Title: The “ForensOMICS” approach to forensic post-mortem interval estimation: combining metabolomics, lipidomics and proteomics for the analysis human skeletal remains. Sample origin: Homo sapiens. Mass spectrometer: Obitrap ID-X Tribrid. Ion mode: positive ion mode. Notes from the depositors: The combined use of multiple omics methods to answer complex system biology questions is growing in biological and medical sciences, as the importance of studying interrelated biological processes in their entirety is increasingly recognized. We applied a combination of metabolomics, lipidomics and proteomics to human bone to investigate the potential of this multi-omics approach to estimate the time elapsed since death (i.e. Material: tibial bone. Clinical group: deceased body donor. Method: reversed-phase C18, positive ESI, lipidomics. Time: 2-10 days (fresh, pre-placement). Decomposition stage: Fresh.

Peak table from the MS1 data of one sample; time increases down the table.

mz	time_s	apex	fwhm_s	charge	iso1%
355.2829	235	2.6e5	11	-	-
392.3536	237	3.5e5	4	-	-
674.5044	237	2.9e5	3	1	65
687.4810	237	2.7e5	8	-	-
358.3089	237	2.7e5	5	-	-
656.5096	237	2.5e5	8	-	-
617.4754	238	7.5e5	4	1	38
473.3189	238	3.3e5	5	1	41
518.3762	238	3.2e5	6	-	-
519.3783	238	2.4e5	17	-	-
489.3142	241	5.4e5	6	1	52
508.4581	242	1.5e6	7	1	34
534.3715	242	1.1e6	5	1	44
645.4979	242	5.1e5	13	1	23
430.4265	242	5.0e5	4	1	38
448.3386	242	3.8e5	2	-	-
696.5779	242	2.6e5	7	1	47
476.3075	242	2.5e5	3	-	-
436.4006	242	2.5e5	13	-	-
1140.8195	243	2.5e5	27	1	72
710.5575	243	4.5e5	9	1	49
536.4894	243	3.7e5	3	1	29
1184.8458	243	2.4e5	22	1	63
463.3795	245	1.3e6	6	-	-
508.4368	245	7.8e5	6	1	40
814.5767	245	4.7e5	6	-	-
485.3598	245	2.7e5	8	1	40
504.3623	246	2.6e5	5	-	-
422.3853	248	9.2e5	12	-	-
364.3432	248	5.2e5	8	1	23
553.7262	248	4.2e5	6	-	-
549.0631	248	3.3e5	12	-	-
453.3992	248	2.7e5	12	-	-
491.8768	248	2.7e5	18	-	-
596.5105	248	1.3e6	6	1	44
510.4377	248	5.6e5	8	-	-
396.3484	249	4.1e5	5	-	-
647.5130	251	3.0e5	4	-	-
566.4999	251	1.1e6	6	1	38
436.3645	251	3.6e5	9	1	23
800.5614	251	3.1e5	8	-	-
528.4075	251	3.1e5	7	-	-
776.2331	255	1.4e6	6	1	64
804.2643	255	1.1e6	4	1	74
516.4268	255	3.4e5	5	-	-
552.4843	257	1.0e6	6	1	34
806.2632	257	5.8e5	5	1	54
596.2237	257	4.5e5	6	1	39
624.2549	257	2.6e5	5	-	-
673.5293	259	5.1e5	6	-	-
624.5416	259	7.6e5	8	1	39
539.3851	259	3.5e5	3	-	-
457.2730	265	3.3e5	15	-	-
621.7712	265	3.2e5	23	-	-
466.4114	265	6.1e5	9	1	32
508.4584	266	8.2e5	5	1	29
492.4061	266	3.5e5	9	-	-
510.4376	267	5.9e5	6	1	29
554.4636	267	3.9e5	4	-	-
536.4896	267	3.2e5	4	1	38
800.5618	267	3.2e5	17	-	-
447.3481	267	3.0e5	22	-	-
682.5839	267	3.0e5	9	1	47
541.4518	267	2.5e5	4	-	-
859.6064	267	2.5e5	6	1	50
492.3647	267	2.4e5	7	-	-
598.4900	267	2.4e5	4	-	-
441.2987	269	1.9e6	16	1	29
485.3600	269	2.8e5	6	1	40
505.8924	272	3.9e5	24	-	-
360.3247	273	4.2e5	6	1	29
675.6770	274	4.4e5	5	1	53
539.0505	275	3.6e5	44	-	-
452.3958	276	7.8e5	30	-	-
534.0533	276	5.2e5	10	-	-
519.3779	276	3.6e5	6	-	-
550.3489	276	3.4e5	6	1	31
1125.8271	276	3.2e5	9	1	35
612.7621	276	3.2e5	2	-	-
554.0602	276	3.0e5	10	-	-
668.5468	276	2.8e5	19	1	65
568.7356	276	2.5e5	8	-	-
378.3592	277	6.5e5	23	-	-
464.4320	277	4.9e5	6	1	38
592.7551	277	4.9e5	11	-	-
492.4632	277	3.3e5	6	1	28
480.3907	277	2.5e5	13	1	35
593.0893	278	2.4e5	12	-	-
368.3536	279	4.6e5	5	1	26
519.0435	279	3.4e5	11	-	-
607.4304	279	4.1e5	9	-	-
513.8898	279	3.4e5	19	-	-
664.5884	279	2.7e5	6	1	44
447.3839	279	2.6e5	6	1	37
1153.7204	280	4.0e5	9	1	81
403.3794	282	3.7e5	13	-	-
661.5282	282	2.8e5	11	1	43
598.4890	282	2.6e5	3	-	-
534.3882	282	2.4e5	31	-	-
448.4372	283	2.7e5	9	1	40
678.5674	283	9.3e5	4	1	51
696.5777	283	3.7e5	4	1	54
607.7644	283	2.4e5	5	-	-
694.5623	284	3.5e5	5	1	54
394.3691	286	1.3e6	6	1	28
648.5933	286	1.2e6	9	1	46
443.3357	286	1.1e6	6	1	28
655.4916	286	1.1e6	9	-	-
531.3874	286	7.8e5	6	-	-
575.4071	286	7.5e5	6	1	57
719.5703	286	6.2e5	8	1	54
473.3458	286	6.1e5	6	1	27
517.3719	286	5.5e5	6	1	20
741.5527	286	5.5e5	4	1	45
617.4755	286	5.5e5	6	1	42
399.3092	286	5.1e5	6	-	-
561.3978	286	4.4e5	6	-	-
663.4638	286	4.3e5	6	-	-
416.3511	286	4.3e5	4	-	-
673.4976	286	4.1e5	8	-	-
488.3629	286	3.8e5	6	1	24
671.4869	286	3.1e5	6	-	-
707.4922	286	2.9e5	8	1	73
406.3691	286	2.9e5	5	1	35
385.2940	286	2.6e5	7	-	-
649.4504	286	2.6e5	6	-	-
545.3667	286	2.5e5	5	-	-
751.5179	286	2.4e5	5	-	-
485.3609	286	1.0e6	5	1	32
445.3686	286	4.7e5	5	-	-
827.6642	287	4.5e5	6	1	71
420.4059	287	3.3e5	5	-	-
487.3617	288	1.0e6	6	-	-
429.3196	288	6.7e5	6	1	21
656.4952	288	5.5e5	9	-	-
425.3634	288	5.2e5	4	-	-
619.4396	288	4.4e5	6	-	-
653.4758	288	4.0e5	5	1	31
501.3399	288	3.9e5	5	-	-
849.6445	288	3.8e5	6	-	-
733.5545	288	3.8e5	9	1	45
457.3149	288	3.2e5	6	-	-
605.4246	288	3.2e5	6	-	-
455.3144	288	3.2e5	5	-	-
947.7315	288	3.1e5	2	-	-
413.2884	288	2.6e5	5	-	-
650.5361	289	4.6e5	10	1	40
550.4627	290	6.5e5	8	1	44
694.5622	293	2.6e5	6	1	47
678.5672	293	1.0e6	5	1	38
508.4370	295	1.8e6	6	1	34
463.3795	295	4.9e5	9	-	-
717.5559	301	3.3e5	5	1	42
598.4900	301	2.7e5	5	-	-
367.2703	302	2.7e5	50	-	-
554.4637	304	6.5e5	3	-	-
945.6528	304	2.5e5	6	-	-
857.5995	304	7.2e5	10	-	-
1124.8250	304	5.1e5	3	-	-
1168.8505	304	4.6e5	3	1	70
1080.7988	304	4.5e5	4	1	75
923.6387	304	3.8e5	3	-	-
1037.7759	304	3.3e5	3	-	-
920.6887	304	3.3e5	4	-	-
993.7492	304	3.1e5	3	-	-
905.6969	304	3.0e5	4	-	-
536.4894	304	2.8e5	10	-	-
1096.7931	304	2.7e5	10	-	-
1140.8199	304	2.5e5	6	1	66
447.3844	304	2.5e5	11	1	29
651.7912	310	2.8e5	4	-	-
850.2511	315	1.4e6	6	1	69
878.2821	315	1.1e6	5	1	76
760.5416	315	4.4e5	6	-	-
887.6094	315	3.7e5	5	-	-
902.6282	315	3.7e5	5	-	-
702.5010	315	3.2e5	15	-	-
392.3750	315	3.0e5	10	-	-
485.3596	315	2.6e5	6	-	-
651.4565	316	2.8e5	7	-	-
670.2427	317	6.4e5	4	1	52
697.5265	317	5.4e5	5	1	46
1124.8247	317	5.4e5	5	1	57
1080.7980	317	5.3e5	6	-	-
1052.7670	317	3.9e5	5	-	-
964.7143	317	3.8e5	9	1	74
993.7492	317	3.8e5	5	1	38
923.6377	317	3.7e5	5	2	122
540.4276	317	3.5e5	3	-	-
822.5740	317	2.9e5	8	-	-
703.5409	317	8.6e5	9	-	-
866.0977	317	5.6e5	3	-	-
598.4899	317	3.9e5	6	-	-
946.1540	317	3.7e5	3	-	-
698.2740	317	3.5e5	5	1	67
1140.8191	317	3.1e5	10	-	-
717.5565	317	2.8e5	5	-	-
777.5785	317	2.7e5	6	-	-
594.5313	317	2.6e5	10	-	-
932.1372	317	2.5e5	3	-	-
568.4576	317	2.5e5	4	-	-
602.9448	317	2.4e5	6	-	-
717.5224	321	3.8e5	3	-	-
670.5610	321	2.7e5	11	1	45
695.5116	321	2.5e5	4	-	-
723.5419	324	4.1e5	6	-	-
673.4979	326	5.2e5	14	-	-
714.2142	326	3.6e5	5	1	72
472.4369	326	3.5e5	7	1	33
740.5029	327	3.3e5	6	-	-
668.5469	329	6.3e5	12	1	48
688.5214	330	1.3e6	15	-	-
378.3591	330	1.2e6	10	-	-
466.4112	330	1.1e6	7	1	31
408.3695	330	1.1e6	8	-	-
510.4373	330	1.1e6	5	1	32
696.5782	330	9.4e5	9	1	42
821.5708	330	7.9e5	9	-	-
672.5267	330	7.5e5	8	-	-
902.1277	330	6.3e5	6	-	-
1168.8505	330	5.7e5	14	-	-
749.0392	330	5.4e5	12	-	-
844.0856	330	5.3e5	10	-	-
568.4017	330	5.1e5	7	-	-
1052.7676	330	5.1e5	5	-	-
638.9738	330	4.6e5	10	-	-
717.5218	330	4.1e5	6	1	54
866.0987	330	4.1e5	9	2	55
686.1831	330	3.9e5	12	1	61
497.4254	330	3.9e5	7	-	-
598.4536	330	3.8e5	5	-	-
680.8073	330	3.7e5	5	-	-
1081.8012	330	3.7e5	11	1	44
864.6252	330	3.3e5	6	-	-
642.4797	330	3.2e5	10	-	-
965.7180	330	3.2e5	6	-	-
888.1118	330	3.2e5	5	-	-
924.6426	330	3.1e5	2	-	-
598.4899	330	3.1e5	9	-	-
524.4166	330	3.0e5	12	-	-
568.4428	330	3.0e5	7	-	-
773.6186	330	2.9e5	6	-	-
674.5036	330	2.8e5	12	-	-
514.3772	330	2.8e5	3	-	-
968.1674	330	2.6e5	11	-	-
539.7192	330	2.5e5	11	-	-
642.5166	330	2.6e5	6	-	-
429.3738	331	1.7e6	5	1	32
469.3655	331	1.5e6	6	1	34
879.6122	331	9.4e5	5	1	46
822.0728	331	8.5e5	7	1	16
915.7415	331	8.1e5	4	1	66
878.6418	331	6.8e5	6	-	-
858.6027	331	6.3e5	9	-	-
654.5674	331	5.7e5	6	1	32
621.7709	331	5.6e5	9	-	-
554.4635	331	5.6e5	6	-	-
629.4695	331	5.4e5	8	-	-
876.6620	331	5.0e5	6	-	-
922.6672	331	4.5e5	4	-	-
480.3906	331	4.4e5	9	-	-
949.7228	331	4.1e5	10	-	-
477.3949	331	4.1e5	5	-	-
690.9976	331	4.0e5	5	-	-
436.4007	331	3.9e5	5	-	-
713.0104	331	3.6e5	10	-	-
804.6054	331	3.2e5	6	-	-
660.5175	331	3.2e5	7	-	-
700.5580	331	3.2e5	5	-	-
815.0783	331	3.2e5	9	-	-
651.4849	331	3.2e5	4	-	-
465.3783	331	3.2e5	5	-	-
572.4641	331	3.1e5	11	-	-
844.5871	331	3.1e5	9	-	-
921.6917	331	3.0e5	9	-	-
835.6204	331	2.8e5	10	-	-
651.7912	331	2.8e5	5	-	-
519.7125	331	2.7e5	6	-	-
1097.7974	331	2.6e5	6	-	-
946.6556	331	2.6e5	8	-	-
727.5277	331	2.5e5	5	-	-
572.9346	331	2.5e5	10	-	-
1141.8232	331	2.4e5	7	-	-
656.4555	331	2.4e5	8	-	-
414.4318	334	2.6e5	6	-	-
453.3351	335	9.9e5	5	1	26
504.4424	335	5.6e5	6	1	37
492.4061	335	2.9e5	7	-	-
624.9579	335	2.8e5	9	-	-
492.8664	335	2.4e5	12	-	-
680.5830	337	1.2e6	8	1	49
617.5146	337	5.7e5	9	-	-
657.5069	337	3.9e5	7	-	-
626.2162	337	4.0e5	5	1	62
382.3692	338	3.4e5	5	1	36
618.5181	338	3.0e5	11	-	-
677.5599	342	1.2e6	6	-	-
604.4978	342	6.0e5	5	1	34
575.4459	342	4.8e5	4	-	-
569.3643	342	4.6e5	7	1	43
1083.7914	342	4.5e5	5	1	59
1106.8665	342	4.5e5	4	1	88
619.5089	342	4.3e5	4	1	43
447.3845	342	3.6e5	5	-	-
678.5661	345	1.2e6	9	1	48
408.3849	345	8.9e5	6	1	26
592.4617	345	3.7e5	5	-	-
1096.7933	348	3.1e5	11	-	-
733.5519	348	2.9e5	3	-	-
651.7909	348	2.9e5	9	-	-
702.5009	348	2.9e5	5	-	-
598.4896	348	2.8e5	7	1	41
524.7093	351	3.6e5	11	-	-
721.5852	351	2.7e5	7	-	-
652.5518	351	4.4e5	23	1	43
711.5417	352	4.0e5	3	1	43
514.4473	352	2.4e5	4	-	-
701.5600	352	7.6e5	7	-	-
571.9313	360	1.9e6	85	2	43
678.5673	360	1.7e6	6	1	37
578.0792	360	8.8e5	17	-	-
607.4300	360	5.9e5	16	-	-
703.5752	360	5.0e5	6	-	-
704.5817	360	4.8e5	3	1	44
580.4299	360	4.7e5	4	-	-
633.5095	360	4.6e5	6	1	30
466.3749	360	4.2e5	3	-	-
642.4799	360	3.9e5	2	-	-
651.4564	360	3.7e5	16	3	80
612.4280	360	3.7e5	3	3	102
470.3513	360	3.3e5	17	-	-
598.4895	360	3.2e5	6	-	-
379.3623	360	3.1e5	2	-	-
616.4900	360	3.0e5	3	-	-
642.5160	360	2.5e5	3	-	-
1124.8242	360	9.0e5	3	-	-
1168.8500	360	9.0e5	3	1	60
533.7187	360	8.5e5	12	-	-
715.5757	360	5.8e5	6	1	32
655.4917	360	4.0e5	3	1	53
660.5179	360	3.7e5	3	-	-
511.4406	360	3.4e5	3	-	-
665.7974	360	3.0e5	3	-	-
575.4136	360	2.8e5	14	-	-
686.5059	360	2.6e5	3	-	-
594.9474	363	3.5e5	16	-	-
682.5984	363	3.5e5	7	-	-
568.4794	363	2.7e5	16	-	-
509.6998	363	3.1e5	10	-	-
392.3384	363	2.9e5	27	-	-
645.9684	364	1.9e6	50	1	15
688.5213	364	1.6e6	5	1	37
834.6154	364	1.1e6	5	-	-
466.4113	364	9.6e5	8	-	-
628.5001	364	9.1e5	12	-	-
510.4373	364	8.8e5	5	-	-
491.3752	364	7.1e5	51	-	-
728.5879	364	6.0e5	5	1	46
1008.7408	364	5.9e5	5	-	-
1125.8280	364	5.8e5	5	-	-
553.7259	364	5.8e5	10	3	81
878.6408	364	5.8e5	5	-	-
1096.7927	364	5.4e5	5	1	72
1140.8188	364	4.8e5	7	-	-
761.5476	364	3.4e5	5	1	53
596.5107	364	2.9e5	5	-	-
487.3615	364	2.9e5	11	-	-
524.4530	364	2.8e5	21	-	-
748.5701	364	2.7e5	3	-	-
651.4852	364	2.7e5	5	-	-
718.5277	364	2.5e5	5	-	-
531.3875	364	2.4e5	11	-	-
814.0754	365	1.9e6	5	-	-
579.4271	365	1.8e6	216	-	-
790.5894	365	1.5e6	5	-	-
835.5862	365	1.4e6	7	2	101
616.4592	365	1.4e6	33	-	-
858.1012	365	1.2e6	5	1	18
778.0467	365	1.1e6	7	1	18
800.0598	365	1.0e6	5	1	29
880.1141	365	9.7e5	5	-	-
1080.7985	365	9.7e5	5	1	55
628.4638	365	7.8e5	5	-	-
592.4203	365	7.7e5	20	-	-
843.5835	365	7.3e5	3	2	78
822.0729	365	7.1e5	5	2	70
901.6257	365	6.9e5	5	2	80
1037.7751	365	6.3e5	5	-	-
964.7148	365	6.2e5	5	-	-
920.6881	365	6.1e5	5	1	50
1169.8536	365	5.5e5	3	1	30
717.5221	365	5.4e5	5	2	46
636.7809	365	5.4e5	3	-	-
660.9869	365	5.3e5	18	-	-
673.4948	365	5.1e5	5	-	-
524.3757	365	4.8e5	12	-	-
566.4785	365	4.7e5	3	1	38
510.4010	365	4.5e5	5	-	-
866.0989	365	4.4e5	5	-	-
713.0103	365	4.3e5	5	-	-
